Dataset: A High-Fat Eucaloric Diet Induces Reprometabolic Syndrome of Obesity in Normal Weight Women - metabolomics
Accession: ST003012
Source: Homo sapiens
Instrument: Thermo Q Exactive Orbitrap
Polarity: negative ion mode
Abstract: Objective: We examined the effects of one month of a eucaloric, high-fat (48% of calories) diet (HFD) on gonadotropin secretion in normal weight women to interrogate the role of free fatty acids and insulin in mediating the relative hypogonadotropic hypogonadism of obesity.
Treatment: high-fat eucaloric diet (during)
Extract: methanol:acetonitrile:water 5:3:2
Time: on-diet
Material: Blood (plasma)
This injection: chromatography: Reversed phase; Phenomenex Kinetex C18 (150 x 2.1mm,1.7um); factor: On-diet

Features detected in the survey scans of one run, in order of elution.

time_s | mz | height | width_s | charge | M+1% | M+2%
40 | 222.098 | 6.4e4 | 2 | - | - | -
40 | 136.039 | 3.2e4 | 3 | - | - | -
40 | 187.905 | 2.8e4 | 4 | - | - | -
40 | 141.920 | 2.3e4 | 3 | - | - | -
40 | 151.025 | 2.3e5 | 1 | - | - | -
40 | 137.023 | 1.4e5 | 2 | - | - | -
40 | 227.104 | 4.2e4 | 2 | - | - | -
40 | 185.042 | 2.2e4 | 3 | - | - | -
41 | 93.033 | 1.5e5 | 1 | - | - | -
41 | 159.102 | 1.5e5 | 2 | - | - | -
41 | 157.086 | 1.4e5 | 2 | - | - | -
41 | 79.956 | 1.1e5 | 1 | - | - | -
41 | 107.049 | 1.1e5 | 1 | - | - | -
41 | 145.086 | 6.9e4 | 1 | - | - | -
41 | 140.009 | 6.2e4 | 2 | - | - | -
41 | 212.059 | 5.2e4 | 1 | - | - | -
41 | 169.086 | 4.3e4 | 1 | - | - | -
41 | 150.038 | 4.1e4 | 1 | - | - | -
41 | 91.054 | 3.9e4 | 2 | - | - | -
41 | 155.070 | 3.3e4 | 4 | - | - | -
41 | 253.093 | 2.7e4 | 2 | - | - | -
41 | 141.091 | 2.4e4 | 5 | - | - | -
41 | 100.932 | 3.1e5 | 3 | - | - | -
41 | 310.151 | 1.6e5 | 2 | 1 | 14 | -
41 | 171.102 | 1.5e5 | 3 | - | - | -
41 | 241.999 | 9.0e4 | 8 | - | - | -
41 | 334.126 | 6.4e4 | 2 | - | - | -
41 | 171.946 | 6.0e4 | 4 | - | - | -
41 | 238.025 | 5.2e4 | 2 | - | - | -
41 | 131.943 | 4.5e4 | 3 | - | - | -
41 | 93.000 | 4.2e4 | 4 | - | - | -
41 | 149.060 | 4.2e4 | 2 | - | - | -
41 | 134.046 | 3.7e4 | 2 | - | - | -
41 | 211.097 | 3.4e4 | 3 | - | - | -
41 | 127.112 | 3.4e4 | 1 | - | - | -
41 | 125.071 | 2.5e4 | 7 | - | - | -
41 | 159.113 | 2.4e4 | 3 | - | - | -
41 | 124.039 | 2.3e4 | 60 | - | - | -
41 | 108.055 | 2.3e4 | 7 | - | - | -
41 | 185.118 | 2.0e4 | 4 | - | - | -
41 | 346.011 | 2.5e5 | 4 | - | - | -
41 | 285.002 | 8.0e4 | 9 | - | - | -
41 | 161.893 | 6.7e4 | 52 | - | - | -
41 | 283.030 | 6.4e4 | 3 | - | - | -
41 | 141.003 | 5.2e4 | 5 | - | - | -
41 | 161.099 | 4.2e4 | 8 | - | - | -
41 | 488.035 | 4.0e4 | 5 | - | - | -
41 | 205.052 | 3.9e4 | 3 | - | - | -
41 | 239.023 | 3.8e4 | 4 | - | - | -
41 | 319.008 | 3.5e4 | 5 | - | - | -
41 | 126.055 | 2.5e4 | 4 | - | - | -
42 | 283.994 | 1.8e5 | 8 | - | - | -
42 | 304.000 | 1.6e5 | 8 | - | - | -
42 | 237.015 | 4.1e4 | 2 | - | - | -
42 | 323.964 | 3.7e4 | 3 | - | - | -
42 | 118.968 | 3.0e4 | 2 | - | - | -
42 | 546.040 | 2.9e4 | 1 | - | - | -
42 | 215.010 | 1.9e4 | 23 | - | - | -
42 | 135.894 | 3.6e5 | 5 | 1 | 7 | 36
42 | 381.978 | 2.0e5 | 4 | 1 | 14 | 13
42 | 132.899 | 1.8e5 | 5 | - | - | -
42 | 329.031 | 1.3e5 | 6 | 1 | 13 | -
42 | 321.966 | 1.0e5 | 3 | - | - | -
42 | 98.965 | 8.6e4 | 6 | - | - | -
42 | 331.995 | 7.2e4 | 4 | - | - | -
42 | 171.047 | 5.7e4 | 3 | - | - | -
42 | 121.030 | 5.0e4 | 4 | - | - | -
42 | 151.050 | 4.6e4 | 7 | - | - | -
42 | 178.972 | 4.3e4 | 7 | - | - | -
42 | 313.053 | 4.0e4 | 6 | - | - | -
42 | 255.233 | 3.5e4 | 3 | - | - | -
42 | 118.941 | 3.3e4 | 45 | - | - | -
42 | 441.060 | 2.9e4 | 3 | - | - | -
42 | 132.945 | 2.9e4 | 2 | - | - | -
42 | 382.956 | 2.4e4 | 2 | - | - | -
42 | 174.933 | 2.2e4 | 3 | - | - | -
42 | 92.974 | 2.2e4 | 17 | - | - | -
42 | 98.955 | 2.1e4 | 42 | - | - | -
42 | 96.055 | 2.1e4 | 11 | - | - | -
42 | 185.154 | 2.0e4 | 5 | - | - | -
42 | 120.895 | 1.9e4 | 3 | - | - | -
42 | 238.913 | 1.7e4 | 4 | - | - | -
42 | 115.919 | 2.5e5 | 10 | 1 | 12 | -
42 | 162.893 | 1.5e5 | 54 | - | - | -
42 | 150.889 | 1.4e5 | 4 | - | - | -
42 | 99.924 | 1.2e5 | 47 | - | - | -
42 | 176.043 | 1.2e5 | 8 | - | - | -
42 | 160.935 | 1.1e5 | 4 | - | - | -
42 | 160.892 | 1.0e5 | 57 | - | - | -
42 | 118.898 | 6.4e4 | 4 | - | - | -
42 | 160.061 | 6.3e4 | 9 | - | - | -
42 | 197.054 | 5.8e4 | 7 | - | - | -
42 | 92.927 | 5.4e4 | 4 | - | - | -
42 | 187.010 | 4.6e4 | 9 | - | - | -
42 | 154.927 | 4.4e4 | 5 | - | - | -
42 | 138.986 | 4.4e4 | 3 | - | - | -
42 | 152.886 | 4.3e4 | 4 | - | - | -
42 | 212.020 | 4.1e4 | 4 | - | - | -
42 | 186.973 | 4.0e4 | 6 | - | - | -
42 | 138.889 | 3.8e4 | 5 | - | - | -
42 | 196.894 | 3.7e4 | 19 | - | - | -
42 | 111.007 | 3.7e4 | 5 | - | - | -
42 | 118.950 | 3.5e4 | 8 | - | - | -
42 | 153.066 | 3.3e4 | 4 | - | - | -
42 | 159.014 | 3.2e4 | 6 | - | - | -
42 | 159.938 | 3.0e4 | 4 | - | - | -
42 | 99.055 | 3.0e4 | 8 | - | - | -
42 | 403.960 | 2.9e4 | 4 | - | - | -
42 | 144.974 | 2.8e4 | 5 | - | - | -
42 | 342.998 | 2.6e4 | 3 | - | - | -
42 | 316.890 | 2.4e4 | 6 | - | - | -
42 | 133.040 | 2.4e4 | 48 | - | - | -
42 | 352.997 | 2.3e4 | 3 | - | - | -
42 | 174.076 | 2.2e4 | 7 | - | - | -
42 | 81.044 | 2.1e4 | 8 | - | - | -
42 | 128.053 | 1.8e4 | 3 | - | - | -
42 | 183.077 | 1.8e4 | 8 | - | - | -
42 | 156.924 | 1.5e4 | 5 | - | - | -
43 | 403.926 | 5.7e4 | 7 | - | - | -
43 | 198.954 | 3.5e4 | 5 | - | - | -
43 | 369.983 | 1.7e4 | 8 | - | - | -
43 | 325.982 | 4.3e4 | 3 | - | - | -
43 | 109.995 | 2.2e4 | 5 | - | - | -
43 | 404.968 | 1.4e4 | 3 | - | - | -
44 | 148.988 | 6.7e4 | 5 | - | - | -
44 | 129.066 | 3.3e4 | 8 | - | - | -
44 | 146.024 | 2.5e4 | 20 | - | - | -
44 | 144.998 | 2.1e4 | 8 | - | - | -
44 | 258.922 | 1.6e4 | 6 | - | - | -
44 | 170.936 | 1.2e4 | 3 | - | - | -
44 | 170.905 | 1.2e4 | 6 | - | - | -
45 | 196.902 | 4.8e4 | 40 | - | - | -
45 | 186.876 | 1.2e4 | 6 | - | - | -
45 | 196.910 | 1.9e4 | 11 | - | - | -
46 | 168.910 | 2.8e4 | 13 | - | - | -
46 | 214.859 | 2.3e4 | 22 | - | - | -
46 | 176.894 | 1.2e4 | 5 | - | - | -
46 | 76.969 | 2.6e5 | 46 | - | - | -
46 | 85.039 | 1.8e5 | 10 | - | - | -
46 | 96.976 | 1.3e5 | 8 | - | - | -
46 | 192.911 | 6.9e4 | 18 | - | - | -
46 | 200.858 | 3.2e4 | 16 | - | - | -
46 | 152.970 | 2.9e4 | 10 | - | - | -
46 | 187.072 | 1.7e4 | 12 | - | - | -
47 | 132.922 | 2.2e5 | 14 | - | - | -
47 | 195.905 | 2.2e5 | 12 | - | - | -
47 | 216.854 | 2.1e5 | 29 | - | - | -
47 | 95.979 | 2.1e5 | 46 | - | - | -
47 | 294.831 | 7.5e4 | 19 | 1 | 30 | -
47 | 217.854 | 5.4e4 | 22 | - | - | -
47 | 169.908 | 3.3e4 | 13 | - | - | -
47 | 210.921 | 2.9e4 | 43 | - | - | -
47 | 214.939 | 1.9e4 | 22 | - | - | -
47 | 210.901 | 1.7e4 | 8 | - | - | -
47 | 193.963 | 1.2e4 | 4 | - | - | -
47 | 174.946 | 1.2e5 | 30 | - | - | -
47 | 174.886 | 3.3e4 | 29 | - | - | -
47 | 236.992 | 3.0e4 | 9 | - | - | -
47 | 133.922 | 2.5e4 | 13 | - | - | -
47 | 236.870 | 1.8e4 | 40 | - | - | -
47 | 187.874 | 1.7e4 | 23 | - | - | -
47 | 174.986 | 1.5e4 | 4 | - | - | -
47 | 130.928 | 1.3e4 | 7 | - | - | -
47 | 176.883 | 1.2e4 | 20 | - | - | -
48 | 167.107 | 2.5e4 | 7 | - | - | -
48 | 180.965 | 1.7e4 | 13 | - | - | -
48 | 100.925 | 1.5e4 | 41 | - | - | -
48 | 222.976 | 3.4e4 | 16 | - | - | -
48 | 248.058 | 1.3e4 | 6 | - | - | -
48 | 132.090 | 1.2e4 | 5 | - | - | -
48 | 229.930 | 1.2e4 | 17 | - | - | -
49 | 168.077 | 2.6e5 | 13 | 1 | 8 | -
49 | 226.075 | 4.1e4 | 6 | - | - | -
49 | 130.081 | 2.5e4 | 6 | - | - | -
49 | 130.091 | 2.1e4 | 4 | - | - | -
49 | 127.977 | 1.9e4 | 22 | - | - | -
49 | 230.916 | 1.7e4 | 33 | - | - | -
49 | 161.011 | 1.3e4 | 17 | - | - | -
49 | 208.070 | 1.3e4 | 5 | - | - | -
49 | 159.113 | 1.3e4 | 2 | - | - | -
49 | 113.096 | 1.2e4 | 5 | - | - | -
50 | 130.956 | 3.9e4 | 30 | - | - | -
51 | 196.905 | 2.0e4 | 17 | - | - | -
51 | 208.961 | 1.9e4 | 20 | - | - | -
51 | 196.928 | 1.5e4 | 10 | - | - | -
51 | 340.796 | 1.4e4 | 11 | - | - | -
51 | 213.005 | 1.4e4 | 6 | - | - | -
51 | 134.898 | 1.2e4 | 2 | - | - | -
51 | 158.938 | 7.5e4 | 41 | - | - | -
51 | 197.903 | 2.5e4 | 10 | - | - | -
51 | 164.956 | 1.4e4 | 22 | - | - | -
51 | 184.072 | 1.4e4 | 28 | - | - | -
52 | 198.931 | 1.2e4 | 15 | - | - | -
54 | 212.002 | 1.4e5 | 9 | - | - | -
54 | 256.847 | 2.9e4 | 40 | - | - | -
54 | 117.931 | 1.5e4 | 12 | - | - | -
54 | 80.000 | 1.6e4 | 20 | - | - | -
56 | 174.055 | 4.2e4 | 7 | - | - | -
56 | 130.065 | 1.4e4 | 8 | - | - | -
57 | 116.933 | 4.3e4 | 28 | - | - | -
